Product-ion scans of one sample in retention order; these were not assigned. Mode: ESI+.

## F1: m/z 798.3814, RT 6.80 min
MZ = [120.079, 261.123, 262.125, 263.127, 521.236, 522.239, 523.240];
int = [11, 100, 38, 4, 42, 28, 5];

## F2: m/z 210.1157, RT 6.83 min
MZ = [91.049, 92.053, 95.046, 103.047, 107.048, 108.058, 115.054, 118.046, 119.047, 120.049, 136.048, 151.075, 152.079];
int = [100, 9, 13, 5, 38, 10, 11, 5, 68, 9, 8, 91, 9];

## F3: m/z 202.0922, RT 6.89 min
MZ = [93.051, 97.967, 104.044, 106.052, 106.999, 107.049, 108.039, 113.033, 113.090, 114.026, 115.057, 116.059, 117.056, 118.060, 128.053, 130.065, 130.173, 131.058, 133.062, 140.051, 142.073, 143.081, 144.084, 154.067, 157.085, 160.077, 161.065, 173.070];
int = [11, 9, 25, 14, 10, 12, 11, 9, 4, 10, 83, 59, 53, 16, 7, 100, 4, 11, 16, 16, 43, 41, 8, 9, 10, 18, 11, 13];

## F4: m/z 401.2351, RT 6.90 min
MZ = [95.064, 98.092, 100.038, 101.049, 102.088, 103.095, 105.071, 111.020, 119.057, 130.064, 138.089, 153.072, 263.129, 270.118, 283.119, 287.142, 301.137, 313.115, 314.031, 362.045, 378.045, 383.296, 384.136, 385.201, 386.181, 399.168, 399.330, 401.233];
int = [3, 5, 15, 5, 39, 3, 3, 4, 4, 3, 3, 3, 3, 5, 15, 3, 8, 3, 7, 3, 7, 5, 4, 3, 4, 10, 5, 100];

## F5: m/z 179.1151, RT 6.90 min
MZ = [91.062, 94.060, 96.059, 97.051, 103.051, 104.051, 104.961, 107.056, 108.065, 109.065, 111.089, 112.017, 114.038, 115.051, 116.055, 117.054, 118.063, 119.075, 119.844, 121.060, 121.971, 131.068, 133.079, 134.069, 135.090, 145.076, 146.054, 179.111];
int = [21, 67, 20, 10, 23, 24, 13, 53, 88, 51, 24, 9, 27, 21, 6, 55, 42, 30, 5, 54, 12, 20, 24, 8, 100, 13, 26, 30];

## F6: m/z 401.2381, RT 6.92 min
MZ = [93.040, 100.035, 101.020, 102.088, 103.049, 107.046, 112.034, 121.065, 123.068, 154.077, 201.125, 268.113, 273.077, 282.060, 283.118, 284.086, 290.148, 309.110, 322.083, 355.068, 361.042, 367.110, 382.147, 383.154, 385.121, 399.187, 399.327, 401.234];
int = [4, 21, 2, 21, 3, 2, 3, 2, 2, 3, 2, 2, 2, 2, 11, 2, 2, 2, 2, 2, 3, 2, 3, 3, 4, 13, 5, 100];

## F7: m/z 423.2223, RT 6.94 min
MZ = [94.059, 105.055, 108.078, 110.055, 115.062, 119.049, 121.056, 122.083, 123.083, 132.066, 133.050, 164.069, 186.056, 188.095, 275.087, 284.859, 289.165, 291.086, 291.201, 293.142, 300.096, 335.259, 343.111, 367.177, 388.091, 405.048, 406.132, 421.176];
int = [34, 33, 47, 40, 34, 67, 90, 42, 53, 34, 39, 68, 41, 39, 41, 46, 100, 46, 39, 38, 47, 43, 58, 39, 47, 39, 38, 51];

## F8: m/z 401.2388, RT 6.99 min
MZ = [100.038, 102.090, 103.051, 107.047, 108.054, 111.023, 134.106, 144.114, 268.186, 270.081, 286.088, 289.107, 292.081, 302.210, 312.210, 322.072, 324.115, 327.079, 336.160, 337.122, 363.088, 364.114, 381.110, 382.153, 383.109, 384.153, 385.105, 399.183];
int = [37, 94, 19, 24, 25, 24, 28, 21, 19, 29, 23, 21, 24, 22, 20, 20, 34, 22, 50, 21, 25, 29, 25, 24, 33, 56, 25, 100];

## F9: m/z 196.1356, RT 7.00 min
MZ = [91.042, 93.052, 94.062, 94.999, 95.060, 96.061, 98.054, 103.050, 104.054, 105.054, 106.062, 108.028, 109.041, 110.058, 110.997, 115.047, 116.046, 118.068, 120.076, 121.072, 121.976, 122.059, 123.063, 124.111, 135.087, 137.109, 138.048, 148.055];
int = [5, 11, 74, 4, 11, 4, 5, 10, 4, 4, 4, 5, 5, 9, 5, 5, 10, 5, 5, 9, 4, 100, 19, 8, 6, 4, 5, 7];

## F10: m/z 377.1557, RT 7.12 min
MZ = [216.092, 345.129, 346.130, 377.155];
int = [3, 58, 14, 100];

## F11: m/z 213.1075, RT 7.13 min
MZ = [115.053, 116.055, 140.047, 141.055, 195.094];
int = [100, 12, 15, 5, 6];

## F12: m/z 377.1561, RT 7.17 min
MZ = [216.091, 345.129, 346.131, 377.155];
int = [4, 62, 11, 100];

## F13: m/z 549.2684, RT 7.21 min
MZ = [107.049, 112.075, 127.086, 136.074, 168.090, 275.139, 276.141];
int = [26, 16, 3, 17, 4, 100, 22];

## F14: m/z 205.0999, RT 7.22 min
MZ = [91.049, 94.047, 96.026, 102.059, 103.049, 104.023, 105.029, 105.084, 106.069, 107.044, 115.050, 116.057, 117.061, 118.064, 120.062, 121.063, 122.012, 122.072, 128.045, 130.058, 131.064, 132.074, 133.076, 139.087, 142.020, 149.062, 159.056, 203.106];
int = [14, 4, 4, 16, 80, 6, 9, 7, 16, 27, 15, 16, 7, 12, 13, 100, 13, 9, 7, 10, 14, 14, 10, 7, 8, 4, 7, 8];

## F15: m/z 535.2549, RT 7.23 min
MZ = [107.048, 112.075, 114.055, 120.079, 121.081, 127.084, 136.074, 168.090, 169.095, 170.073, 261.123, 262.125, 275.139, 276.141];
int = [33, 21, 4, 39, 4, 5, 24, 7, 5, 6, 40, 8, 100, 22];

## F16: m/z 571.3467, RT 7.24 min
MZ = [100.038, 102.089, 107.049, 112.075, 113.071, 154.085, 168.099, 261.117, 275.137, 282.123, 295.082, 296.053, 297.121, 298.113, 300.130, 301.133, 310.116, 338.140, 369.241, 371.223, 372.223, 373.202, 374.202, 401.236, 552.357, 556.137, 569.362, 571.345];
int = [32, 20, 6, 8, 4, 4, 4, 5, 20, 37, 4, 4, 19, 9, 76, 5, 3, 4, 4, 15, 8, 23, 5, 14, 4, 3, 100, 93];

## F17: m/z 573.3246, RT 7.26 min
MZ = [100.036, 102.091, 112.037, 120.077, 155.079, 261.121, 275.136, 282.123, 284.130, 297.118, 298.112, 299.105, 300.132, 301.135, 302.148, 314.137, 316.125, 371.230, 373.205, 374.214, 375.213, 391.221, 401.237, 402.252, 555.320, 570.369, 571.343, 573.322];
int = [5, 8, 2, 1, 1, 2, 4, 3, 1, 1, 2, 2, 8, 3, 1, 1, 1, 2, 11, 2, 1, 1, 9, 1, 1, 2, 8, 100];

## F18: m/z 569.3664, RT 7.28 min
MZ = [100.036, 102.089, 140.097, 261.129, 262.129, 275.131, 276.121, 283.110, 283.179, 284.126, 293.110, 299.147, 307.137, 308.115, 310.123, 311.106, 312.128, 363.135, 371.216, 372.088, 372.213, 373.205, 385.239, 401.240, 428.132, 555.314, 567.221, 569.361];
int = [23, 11, 2, 6, 3, 5, 3, 2, 2, 3, 3, 2, 2, 2, 3, 4, 3, 2, 3, 3, 2, 26, 4, 24, 2, 5, 4, 100];

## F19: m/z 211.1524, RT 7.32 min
MZ = [91.047, 95.044, 98.051, 103.052, 106.041, 107.033, 108.074, 109.046, 112.034, 114.085, 115.052, 117.051, 118.068, 121.045, 128.045, 140.047, 141.060, 142.066, 153.065, 155.078, 155.156, 163.081, 192.065, 194.018, 195.090];
int = [7, 3, 4, 5, 4, 4, 4, 3, 4, 15, 100, 4, 4, 4, 3, 18, 5, 4, 4, 3, 3, 4, 5, 4, 5];

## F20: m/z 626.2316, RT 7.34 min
MZ = [261.124, 267.040, 275.143, 280.096, 299.109, 300.122, 303.099, 310.130, 311.105, 328.109, 345.135, 348.134, 352.097, 358.130, 365.124, 366.149, 367.142, 369.077, 377.112, 408.113, 416.163, 430.323, 471.180, 493.173, 505.147, 609.203, 624.229, 626.227];
int = [8, 6, 6, 5, 4, 4, 5, 5, 7, 4, 5, 8, 5, 6, 5, 28, 11, 4, 5, 6, 4, 4, 4, 5, 5, 6, 23, 100];

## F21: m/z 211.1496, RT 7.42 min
MZ = [97.066, 98.054, 99.058, 108.075, 109.077, 110.059, 112.026, 113.071, 114.090, 115.055, 121.078, 125.067, 126.061, 127.083, 138.127, 139.128, 153.064, 154.073, 155.154, 183.149];
int = [8, 36, 5, 7, 5, 7, 6, 4, 100, 17, 3, 4, 4, 4, 32, 5, 5, 19, 14, 10];

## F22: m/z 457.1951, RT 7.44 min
MZ = [270.111, 282.114, 283.117, 288.119, 289.124, 299.138, 300.143, 326.093, 327.131, 328.132, 345.144, 346.150, 347.140, 455.177];
int = [13, 4, 3, 20, 4, 38, 8, 17, 77, 13, 100, 20, 4, 4];

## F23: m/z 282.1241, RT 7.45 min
MZ = [91.043, 94.998, 96.053, 108.076, 109.058, 110.058, 120.079, 121.054, 124.073, 126.015, 128.058, 129.067, 130.078, 135.075, 136.996, 140.045, 146.053, 148.026, 155.079, 157.069, 167.098, 262.090, 263.087, 264.088, 265.135, 266.057, 267.113, 280.134];
int = [5, 5, 6, 7, 9, 11, 5, 7, 7, 5, 8, 6, 21, 5, 5, 5, 5, 5, 6, 11, 5, 100, 35, 17, 9, 27, 25, 25];

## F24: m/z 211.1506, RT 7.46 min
MZ = [86.089, 94.064, 97.049, 98.052, 108.079, 109.078, 110.065, 112.025, 113.070, 114.090, 115.051, 124.110, 125.071, 127.084, 137.074, 138.127, 139.122, 153.068, 154.072, 155.080, 155.157, 166.120, 183.150, 184.151, 194.116];
int = [6, 4, 8, 51, 9, 13, 5, 13, 12, 100, 9, 3, 11, 11, 8, 33, 4, 10, 41, 10, 10, 6, 12, 4, 5];

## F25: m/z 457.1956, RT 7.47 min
MZ = [253.084, 270.110, 271.114, 282.118, 288.119, 299.138, 300.141, 326.083, 327.130, 328.132, 345.142, 346.145, 417.239];
int = [6, 12, 4, 5, 14, 38, 11, 8, 67, 13, 100, 12, 5];

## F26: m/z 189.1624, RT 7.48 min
MZ = [88.039, 91.051, 96.075, 102.091, 104.050, 105.027, 107.047, 108.035, 110.099, 115.059, 115.936, 116.044, 117.060, 118.063, 119.053, 120.047, 133.049, 134.058, 145.076, 146.063, 149.118];
int = [27, 23, 23, 50, 23, 27, 31, 20, 32, 53, 11, 4, 100, 8, 20, 27, 27, 10, 7, 21, 19];

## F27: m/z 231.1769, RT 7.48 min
MZ = [84.078, 91.049, 98.072, 101.066, 102.089, 103.062, 104.046, 108.045, 109.085, 111.072, 112.106, 115.054, 116.066, 117.059, 118.047, 119.109, 120.077, 133.064, 137.013, 137.100, 142.123, 143.078, 147.062, 151.055, 157.051, 161.990, 162.170, 192.985];
int = [6, 22, 4, 5, 100, 8, 9, 3, 4, 3, 4, 7, 3, 10, 4, 13, 3, 3, 4, 4, 3, 3, 3, 4, 4, 5, 3, 3];

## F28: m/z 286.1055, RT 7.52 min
MZ = [94.065, 103.052, 105.066, 107.049, 109.067, 115.056, 117.058, 267.106, 268.096, 269.097, 284.156, 286.109];
int = [3, 6, 5, 5, 3, 5, 3, 32, 100, 17, 3, 83];

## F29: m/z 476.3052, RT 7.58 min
MZ = [132.038, 133.086, 256.121, 261.125, 266.125, 270.133, 280.095, 283.168, 300.124, 301.126, 309.180, 311.177, 327.202, 332.093, 353.195, 371.221, 372.223, 379.125, 386.151, 391.141, 400.156, 415.254, 416.256, 457.155, 459.280, 460.277, 461.271, 474.172];
int = [3, 21, 4, 5, 3, 5, 4, 3, 15, 8, 6, 4, 3, 4, 4, 12, 5, 3, 4, 3, 4, 19, 5, 3, 100, 23, 6, 6];

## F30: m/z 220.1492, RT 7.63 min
MZ = [91.045, 92.049, 94.060, 95.057, 96.059, 98.056, 104.055, 105.069, 106.074, 107.059, 108.059, 109.070, 110.069, 115.048, 118.060, 119.063, 120.065, 125.066, 134.084, 135.013, 135.091, 136.093, 159.089];
int = [5, 4, 4, 8, 3, 8, 4, 4, 4, 44, 9, 4, 4, 6, 5, 5, 6, 10, 3, 5, 100, 14, 4];

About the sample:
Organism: Streptomyces fradiae
Instrument: micrOTOF-Q II
Study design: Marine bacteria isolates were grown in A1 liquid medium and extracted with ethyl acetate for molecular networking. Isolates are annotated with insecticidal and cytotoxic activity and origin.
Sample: medium: A1 liquid medium; insecticidal activity class: A; material: bacterial culture extract; method: C18 reverse phase, ESI positive, micrOTOF-Q II; extract: ethyl acetate
Study: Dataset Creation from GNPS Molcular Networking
